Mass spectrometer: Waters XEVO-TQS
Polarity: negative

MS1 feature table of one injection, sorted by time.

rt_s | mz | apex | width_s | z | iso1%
379 | 141.289 | 9.5e5 | 29 | - | -
379 | 60.043 | 8.6e5 | 16 | - | -
379 | 283.478 | 8.4e5 | 24 | - | -
379 | 273.491 | 7.6e5 | 26 | - | -
379 | 165.042 | 7.5e5 | 18 | - | -
382 | 174.517 | 2.1e6 | 16 | - | -
382 | 237.641 | 2.0e6 | 21 | - | -
382 | 140.905 | 1.4e6 | 26 | - | -
382 | 254.734 | 9.6e5 | 26 | - | -
382 | 119.265 | 8.8e5 | 58 | - | -
382 | 196.668 | 6.4e5 | 29 | - | -
382 | 202.942 | 5.8e5 | 13 | - | -
382 | 196.476 | 4.7e5 | 16 | - | -
382 | 236.553 | 4.2e5 | 16 | - | -
385 | 154.926 | 1.6e6 | 11 | - | -
385 | 155.118 | 1.3e6 | 24 | - | -
385 | 132.902 | 1.1e6 | 8 | - | -
385 | 238.025 | 1.1e6 | 24 | - | -
385 | 283.158 | 9.2e5 | 42 | - | -
385 | 237.001 | 9.0e5 | 29 | - | -
387 | 155.246 | 8.9e5 | 34 | - | -
387 | 239.625 | 8.4e5 | 37 | - | -
387 | 200.637 | 7.3e5 | 21 | - | -
387 | 240.394 | 4.4e5 | 29 | - | -
390 | 95.000 | 3.7e6 | 29 | - | -
390 | 154.606 | 1.3e6 | 18 | - | -
390 | 220.868 | 1.3e6 | 24 | - | -
390 | 194.363 | 1.3e6 | 34 | - | -
390 | 196.924 | 1.3e6 | 16 | - | -
390 | 234.824 | 1.2e6 | 42 | - | -
390 | 242.634 | 7.8e5 | 18 | - | -
390 | 239.049 | 6.2e5 | 29 | - | -
390 | 232.775 | 5.6e5 | 18 | - | -
390 | 208.896 | 4.3e5 | 21 | - | -
393 | 197.116 | 2.0e6 | 13 | - | -
393 | 166.514 | 1.6e6 | 11 | - | -
393 | 239.946 | 1.2e6 | 18 | - | -
393 | 197.244 | 1.2e6 | 21 | - | -
393 | 173.621 | 6.0e5 | 32 | - | -
395 | 105.884 | 3.7e6 | 18 | - | -
395 | 106.077 | 3.2e6 | 16 | - | -
395 | 106.013 | 3.2e6 | 13 | - | -
395 | 106.141 | 3.0e6 | 11 | - | -
395 | 105.756 | 2.8e6 | 16 | - | -
395 | 105.820 | 2.5e6 | 16 | - | -
395 | 106.269 | 2.4e6 | 18 | - | -
395 | 106.205 | 1.9e6 | 13 | - | -
395 | 105.628 | 1.6e6 | 13 | - | -
395 | 234.504 | 1.6e6 | 13 | - | -
395 | 255.438 | 1.1e6 | 21 | - | -
395 | 227.078 | 1.1e6 | 32 | - | -
395 | 255.054 | 1.0e6 | 50 | - | -
395 | 105.564 | 9.5e5 | 18 | - | -
395 | 254.926 | 8.3e5 | 42 | - | -
395 | 192.635 | 5.6e5 | 37 | - | -
395 | 255.502 | 4.6e5 | 24 | - | -
395 | 242.570 | 4.5e5 | 21 | - | -
398 | 164.722 | 1.2e6 | 26 | - | -
398 | 232.711 | 1.2e6 | 40 | - | -
398 | 234.632 | 1.1e6 | 32 | - | -
398 | 157.103 | 9.0e5 | 29 | - | -
398 | 237.769 | 8.3e5 | 74 | - | -
398 | 274.003 | 7.6e5 | 74 | - | -
398 | 157.039 | 6.6e5 | 18 | - | -
401 | 173.172 | 3.4e6 | 18 | - | -
401 | 167.218 | 2.0e6 | 16 | - | -
401 | 172.404 | 2.0e6 | 13 | - | -
401 | 105.692 | 1.2e6 | 18 | - | -
401 | 154.478 | 1.2e6 | 29 | - | -
401 | 232.967 | 9.9e5 | 26 | - | -
401 | 195.324 | 7.4e5 | 13 | - | -
401 | 195.964 | 6.1e5 | 29 | - | -
401 | 140.521 | 4.8e5 | 11 | - | -
401 | 217.859 | 4.5e5 | 21 | - | -
403 | 173.236 | 3.4e6 | 13 | - | -
403 | 167.026 | 1.7e6 | 16 | - | -
403 | 62.091 | 1.1e6 | 21 | - | -
403 | 166.450 | 8.9e5 | 32 | - | -
403 | 115.232 | 6.1e5 | 29 | - | -
403 | 196.220 | 5.6e5 | 32 | - | -
403 | 217.667 | 5.3e5 | 16 | - | -
403 | 132.966 | 5.3e5 | 32 | - | -
406 | 195.196 | 1.8e6 | 40 | - | -
406 | 239.561 | 1.7e6 | 18 | - | -
406 | 254.990 | 1.4e6 | 24 | - | -
406 | 155.182 | 1.2e6 | 32 | - | -
406 | 235.208 | 1.1e6 | 21 | - | -
406 | 254.862 | 9.6e5 | 11 | - | -
406 | 202.942 | 7.4e5 | 18 | - | -
406 | 156.911 | 6.0e5 | 29 | - | -
408 | 172.660 | 3.1e6 | 53 | - | -
408 | 154.542 | 2.1e6 | 55 | - | -
408 | 118.689 | 1.0e6 | 29 | - | -
408 | 233.031 | 9.7e5 | 26 | - | -
408 | 237.513 | 9.4e5 | 24 | - | -
408 | 196.540 | 8.2e5 | 40 | - | -
408 | 239.754 | 7.8e5 | 37 | - | -
408 | 238.409 | 6.5e5 | 16 | - | -
408 | 115.168 | 5.0e5 | 32 | - | -
411 | 234.888 | 9.7e5 | 26 | - | -
411 | 197.308 | 9.5e5 | 24 | - | -
414 | 194.427 | 2.2e6 | 26 | - | -
414 | 175.029 | 1.5e6 | 29 | - | -
414 | 282.774 | 1.1e6 | 26 | - | -
414 | 255.182 | 8.2e5 | 24 | - | -
414 | 282.966 | 8.0e5 | 21 | - | -
414 | 305.052 | 7.6e5 | 32 | - | -
414 | 198.909 | 6.7e5 | 16 | - | -
414 | 275.092 | 6.5e5 | 26 | - | -
414 | 106.333 | 4.4e5 | 18 | - | -
416 | 240.842 | 2.5e6 | 16 | - | -
416 | 274.772 | 1.6e6 | 24 | - | -
416 | 208.704 | 1.2e6 | 18 | - | -
416 | 166.578 | 1.1e6 | 71 | - | -
416 | 164.978 | 1.1e6 | 37 | - | -
416 | 259.087 | 8.0e5 | 18 | - | -
416 | 157.039 | 7.5e5 | 21 | - | -
419 | 62.219 | 1.7e6 | 21 | - | -
419 | 58.442 | 1.5e6 | 29 | - | -
419 | 273.811 | 1.4e6 | 18 | - | -
419 | 237.897 | 1.2e6 | 18 | - | -
419 | 336.932 | 8.7e5 | 18 | - | -
419 | 158.960 | 6.9e5 | 21 | - | -
419 | 62.027 | 5.9e5 | 13 | - | -
419 | 237.641 | 4.4e5 | 18 | - | -
422 | 94.680 | 3.3e6 | 16 | - | -
422 | 179.190 | 9.1e5 | 40 | - | -
422 | 208.832 | 8.9e5 | 21 | - | -
422 | 254.990 | 8.6e5 | 42 | - | -
422 | 237.065 | 7.4e5 | 18 | - | -
422 | 175.285 | 7.3e5 | 16 | - | -
422 | 114.976 | 7.3e5 | 16 | - | -
422 | 173.941 | 6.0e5 | 42 | - | -
424 | 194.619 | 3.2e6 | 32 | - | -
424 | 194.684 | 2.6e6 | 42 | - | -
424 | 97.113 | 1.1e6 | 29 | - | -
427 | 166.898 | 2.0e6 | 13 | - | -
427 | 141.097 | 1.4e6 | 61 | - | -
427 | 167.026 | 1.3e6 | 34 | - | -
427 | 157.167 | 7.6e5 | 13 | - | -
427 | 96.857 | 5.3e5 | 18 | - | -
427 | 60.171 | 4.8e5 | 24 | - | -
430 | 166.962 | 1.7e6 | 21 | - | -
430 | 141.289 | 1.1e6 | 29 | - | -
430 | 255.246 | 1.0e6 | 34 | - | -
430 | 221.060 | 8.6e5 | 21 | - | -
430 | 156.847 | 7.8e5 | 24 | - | -
430 | 311.005 | 4.1e5 | 21 | - | -
432 | 195.580 | 1.3e6 | 21 | - | -
432 | 195.836 | 9.6e5 | 47 | - | -
432 | 61.835 | 5.2e5 | 26 | - | -
432 | 220.996 | 4.9e5 | 21 | - | -
435 | 173.300 | 1.3e6 | 26 | - | -
435 | 134.823 | 1.2e6 | 16 | - | -
435 | 201.214 | 1.0e6 | 29 | - | -
435 | 236.617 | 9.8e5 | 42 | - | -
435 | 167.282 | 9.2e5 | 50 | - | -
435 | 162.673 | 8.9e5 | 26 | - | -
435 | 220.804 | 7.0e5 | 42 | - | -
435 | 232.583 | 6.5e5 | 29 | - | -
435 | 236.809 | 5.7e5 | 21 | - | -
435 | 195.516 | 5.2e5 | 21 | - | -
437 | 95.256 | 2.3e6 | 26 | - | -
437 | 118.817 | 1.4e6 | 18 | - | -
437 | 178.806 | 1.0e6 | 21 | - | -
437 | 241.034 | 9.3e5 | 18 | - | -
437 | 115.104 | 8.2e5 | 26 | - | -
440 | 195.132 | 2.7e6 | 16 | - | -
440 | 141.033 | 1.8e6 | 21 | - | -
440 | 194.555 | 1.7e6 | 40 | - | -
440 | 274.067 | 9.7e5 | 16 | - | -
440 | 283.414 | 8.3e5 | 32 | - | -
440 | 195.964 | 7.1e5 | 13 | - | -
440 | 237.833 | 4.9e5 | 29 | - | -
443 | 195.196 | 2.5e6 | 21 | - | -
443 | 273.939 | 9.8e5 | 13 | - | -
443 | 195.260 | 9.5e5 | 47 | - | -
443 | 387.056 | 6.3e5 | 26 | - | -
443 | 254.926 | 5.1e5 | 26 | - | -
445 | 141.225 | 1.9e6 | 21 | - | -
445 | 116.833 | 1.8e6 | 42 | - | -
445 | 197.244 | 1.1e6 | 26 | - | -
445 | 116.576 | 1.0e6 | 18 | - | -
445 | 201.022 | 8.4e5 | 32 | - | -
445 | 234.824 | 7.6e5 | 34 | - | -
445 | 202.878 | 7.2e5 | 18 | - | -
445 | 232.839 | 7.0e5 | 92 | - | -
445 | 178.614 | 5.1e5 | 37 | - | -
448 | 194.940 | 2.9e6 | 55 | - | -
448 | 119.265 | 1.2e6 | 18 | - | -
448 | 174.069 | 1.0e6 | 24 | - | -
451 | 172.532 | 3.7e6 | 13 | - | -
451 | 194.876 | 3.0e6 | 55 | - | -
451 | 117.089 | 2.1e6 | 45 | - | -
451 | 173.236 | 2.1e6 | 18 | - | -
451 | 117.217 | 1.7e6 | 21 | - | -
451 | 255.310 | 1.1e6 | 16 | - | -
451 | 196.668 | 1.1e6 | 32 | - | -
451 | 235.016 | 1.1e6 | 21 | - | -
451 | 97.049 | 1.0e6 | 37 | - | -
451 | 204.991 | 8.4e5 | 45 | - | -
453 | 194.748 | 2.5e6 | 29 | - | -
453 | 95.128 | 2.5e6 | 29 | - | -
453 | 174.901 | 1.7e6 | 37 | - | -
453 | 140.649 | 1.4e6 | 16 | - | -
453 | 140.905 | 1.3e6 | 40 | - | -
453 | 174.581 | 1.3e6 | 29 | - | -
453 | 175.221 | 1.3e6 | 16 | - | -
453 | 119.201 | 1.3e6 | 24 | - | -
453 | 173.813 | 1.2e6 | 18 | - | -
453 | 149.868 | 1.0e6 | 21 | - | -
453 | 195.772 | 9.6e5 | 21 | - | -
453 | 164.786 | 8.4e5 | 40 | - | -
453 | 164.722 | 6.4e5 | 55 | - | -
453 | 221.124 | 5.7e5 | 29 | - | -
456 | 140.585 | 1.7e6 | 29 | - | -
456 | 197.180 | 1.1e6 | 82 | - | -
456 | 164.978 | 1.1e6 | 29 | - | -
456 | 274.772 | 8.5e5 | 18 | - | -
456 | 240.650 | 7.2e5 | 16 | - | -
456 | 154.542 | 5.6e5 | 16 | - | -
456 | 109.086 | 4.8e5 | 24 | - | -
458 | 97.177 | 9.4e5 | 45 | - | -
458 | 237.001 | 7.0e5 | 18 | - | -
458 | 147.051 | 6.7e5 | 18 | - | -
458 | 120.866 | 6.6e5 | 26 | - | -
458 | 118.625 | 5.3e5 | 24 | - | -
461 | 197.052 | 1.7e6 | 18 | - | -
461 | 166.962 | 1.4e6 | 21 | - | -
461 | 155.054 | 1.3e6 | 26 | - | -
461 | 274.003 | 1.1e6 | 34 | - | -
461 | 240.970 | 1.0e6 | 40 | - | -
461 | 200.829 | 7.3e5 | 40 | - | -
461 | 305.052 | 6.9e5 | 26 | - | -
461 | 156.975 | 5.8e5 | 26 | - | -
461 | 200.637 | 5.5e5 | 21 | - | -
461 | 161.969 | 4.7e5 | 21 | - | -
464 | 240.906 | 1.5e6 | 13 | - | -
464 | 204.927 | 9.5e5 | 45 | - | -
464 | 96.857 | 7.4e5 | 21 | - | -
464 | 89.686 | 7.0e5 | 26 | - | -
464 | 195.260 | 6.1e5 | 42 | - | -
464 | 234.696 | 6.0e5 | 42 | - | -
466 | 190.970 | 1.5e6 | 11 | - | -
466 | 140.713 | 1.4e6 | 24 | - | -
466 | 119.009 | 1.3e6 | 53 | - | -
466 | 235.080 | 1.3e6 | 37 | - | -
466 | 173.364 | 7.6e5 | 63 | - | -
466 | 203.006 | 6.9e5 | 55 | - | -
466 | 62.091 | 6.7e5 | 13 | - | -
466 | 240.842 | 6.2e5 | 29 | - | -
466 | 255.374 | 5.0e5 | 26 | - | -
466 | 312.798 | 4.5e5 | 16 | - | -
469 | 190.906 | 1.2e6 | 29 | - | -
469 | 118.689 | 1.1e6 | 26 | - | -
469 | 133.927 | 9.1e5 | 26 | - | -
469 | 120.994 | 8.7e5 | 16 | - | -
469 | 273.555 | 8.0e5 | 53 | - | -
469 | 196.540 | 7.9e5 | 26 | - | -
469 | 133.991 | 6.6e5 | 21 | - | -
469 | 195.644 | 4.7e5 | 18 | - | -
472 | 167.090 | 1.7e6 | 32 | - | -
472 | 154.734 | 1.2e6 | 8 | - | -
472 | 209.280 | 7.2e5 | 18 | - | -
472 | 162.993 | 5.1e5 | 21 | - | -
474 | 116.704 | 1.9e6 | 16 | - | -
474 | 166.834 | 1.7e6 | 26 | - | -
474 | 175.029 | 1.4e6 | 24 | - | -
474 | 108.830 | 1.1e6 | 16 | - | -
474 | 191.034 | 1.1e6 | 32 | - | -
474 | 141.289 | 1.0e6 | 40 | - | -
474 | 200.958 | 9.9e5 | 32 | - | -
474 | 336.868 | 9.8e5 | 29 | - | -
474 | 156.847 | 7.8e5 | 26 | - | -
474 | 237.193 | 7.6e5 | 26 | - | -
474 | 195.900 | 6.0e5 | 24 | - | -
474 | 78.994 | 3.7e5 | 18 | - | -
477 | 192.187 | 7.0e5 | 11 | - | -
477 | 258.959 | 6.6e5 | 29 | - | -
477 | 164.658 | 6.0e5 | 21 | - | -
480 | 166.578 | 1.8e6 | 32 | - | -
480 | 336.932 | 1.2e6 | 18 | - | -
480 | 118.881 | 8.4e5 | 26 | - | -
482 | 166.898 | 2.0e6 | 21 | - | -
482 | 195.004 | 1.9e6 | 18 | - | -
482 | 116.640 | 1.9e6 | 58 | - | -
482 | 154.606 | 1.8e6 | 13 | - | -
482 | 116.961 | 1.6e6 | 29 | - | -
482 | 58.442 | 1.1e6 | 34 | - | -
482 | 115.872 | 7.1e5 | 24 | - | -
482 | 148.076 | 6.5e5 | 29 | - | -
482 | 292.633 | 6.4e5 | 21 | - | -
482 | 135.911 | 5.4e5 | 32 | - | -
485 | 116.576 | 1.4e6 | 24 | - | -
485 | 105.948 | 1.3e6 | 13 | - | -
485 | 176.694 | 9.4e5 | 24 | - | -
485 | 221.252 | 8.7e5 | 21 | - | -
485 | 195.964 | 8.4e5 | 40 | - | -
487 | 172.788 | 2.7e6 | 11 | - | -
487 | 174.837 | 1.5e6 | 13 | - | -
487 | 121.762 | 1.1e6 | 21 | - | -
487 | 165.234 | 6.8e5 | 24 | - | -
487 | 232.583 | 5.4e5 | 16 | - | -
487 | 105.756 | 5.3e5 | 16 | - | -
487 | 192.827 | 4.2e5 | 24 | - | -
490 | 167.218 | 1.3e6 | 18 | - | -
490 | 155.246 | 9.5e5 | 66 | - | -
493 | 149.036 | 1.5e6 | 8 | - | -
493 | 232.711 | 1.1e6 | 32 | - | -
493 | 258.767 | 1.1e6 | 45 | - | -
493 | 273.811 | 9.5e5 | 45 | - | -
493 | 119.137 | 7.0e5 | 29 | - | -
495 | 174.133 | 8.5e5 | 26 | - | -
495 | 195.324 | 8.0e5 | 32 | - | -
498 | 174.901 | 1.4e6 | 18 | - | -
498 | 154.542 | 9.6e5 | 71 | - | -
498 | 163.825 | 7.4e5 | 21 | - | -
498 | 191.226 | 6.3e5 | 29 | - | -
498 | 232.775 | 5.8e5 | 13 | - | -
498 | 262.800 | 3.4e5 | 26 | - | -
501 | 172.404 | 1.0e6 | 29 | - | -
501 | 238.665 | 8.2e5 | 21 | - | -
501 | 99.034 | 4.7e5 | 26 | - | -
501 | 208.832 | 4.5e5 | 21 | - | -
503 | 94.808 | 2.4e6 | 26 | - | -
503 | 175.157 | 1.3e6 | 24 | - | -
503 | 94.488 | 1.2e6 | 34 | - | -
503 | 173.941 | 1.0e6 | 32 | - | -
503 | 201.214 | 6.6e5 | 18 | - | -
503 | 183.032 | 6.4e5 | 34 | - | -
506 | 58.506 | 2.8e6 | 29 | - | -
506 | 94.744 | 1.9e6 | 34 | - | -
506 | 174.965 | 1.4e6 | 55 | - | -
506 | 202.878 | 6.9e5 | 26 | - | -
506 | 254.990 | 6.5e5 | 32 | - | -
506 | 198.845 | 6.0e5 | 24 | - | -
506 | 330.979 | 5.1e5 | 18 | - | -
506 | 221.124 | 4.5e5 | 18 | - | -
506 | 175.349 | 4.4e5 | 26 | - | -
509 | 166.642 | 2.2e6 | 21 | - | -
509 | 116.897 | 2.1e6 | 21 | - | -
509 | 154.926 | 1.6e6 | 11 | - | -
509 | 233.096 | 1.1e6 | 11 | - | -
509 | 336.740 | 9.5e5 | 18 | - | -
509 | 239.113 | 4.4e5 | 29 | - | -
511 | 78.738 | 1.2e6 | 21 | - | -
511 | 274.003 | 9.7e5 | 18 | - | -
511 | 155.246 | 9.6e5 | 29 | - | -
511 | 72.976 | 6.2e5 | 26 | - | -
514 | 66.125 | 8.2e5 | 18 | - | -
514 | 167.282 | 7.8e5 | 61 | - | -
514 | 221.060 | 7.0e5 | 50 | - | -
514 | 178.166 | 5.1e5 | 24 | - | -
516 | 154.670 | 1.6e6 | 18 | - | -
516 | 167.859 | 6.9e5 | 32 | - | -
516 | 96.729 | 5.7e5 | 26 | - | -
519 | 62.091 | 1.3e6 | 11 | - | -
519 | 234.632 | 5.9e5 | 13 | - | -
522 | 195.068 | 2.3e6 | 29 | - | -
522 | 194.748 | 2.0e6 | 18 | - | -
522 | 155.118 | 1.0e6 | 29 | - | -
522 | 174.645 | 8.3e5 | 16 | - | -
522 | 257.103 | 6.5e5 | 21 | - | -
522 | 157.103 | 5.7e5 | 16 | - | -
524 | 194.940 | 2.4e6 | 16 | - | -
524 | 117.217 | 1.9e6 | 29 | - | -
524 | 119.137 | 1.2e6 | 26 | - | -
524 | 336.996 | 6.9e5 | 21 | - | -
524 | 96.985 | 6.8e5 | 18 | - | -
524 | 96.857 | 5.8e5 | 45 | - | -
524 | 96.921 | 4.9e5 | 24 | - | -
527 | 217.219 | 2.1e6 | 13 | - | -
527 | 197.244 | 1.3e6 | 16 | - | -
527 | 197.116 | 1.1e6 | 24 | - | -
527 | 174.069 | 8.7e5 | 24 | - | -
527 | 293.017 | 8.6e5 | 16 | - | -
527 | 195.772 | 6.5e5 | 26 | - | -
527 | 161.008 | 5.2e5 | 21 | - | -
527 | 97.049 | 5.0e5 | 13 | - | -
527 | 95.769 | 4.6e5 | 21 | - | -
530 | 172.532 | 3.0e6 | 13 | - | -
530 | 177.846 | 1.2e6 | 37 | - | -
530 | 140.777 | 1.2e6 | 66 | - | -
530 | 211.073 | 1.0e6 | 18 | - | -
530 | 217.347 | 1.0e6 | 58 | - | -
530 | 191.162 | 7.4e5 | 53 | - | -
530 | 168.883 | 6.6e5 | 11 | - | -
530 | 109.150 | 4.3e5 | 21 | - | -
532 | 140.713 | 1.4e6 | 13 | - | -
532 | 157.167 | 9.7e5 | 26 | - | -
532 | 208.960 | 7.2e5 | 40 | - | -
532 | 209.024 | 6.2e5 | 24 | - | -
532 | 216.450 | 5.5e5 | 24 | - | -
532 | 195.836 | 4.4e5 | 24 | - | -
532 | 254.798 | 4.2e5 | 45 | - | -
535 | 233.288 | 9.6e5 | 13 | - | -
535 | 159.856 | 9.2e5 | 13 | - | -
535 | 61.771 | 8.3e5 | 24 | - | -
535 | 154.478 | 7.2e5 | 24 | - | -
538 | 175.029 | 1.1e6 | 24 | - | -
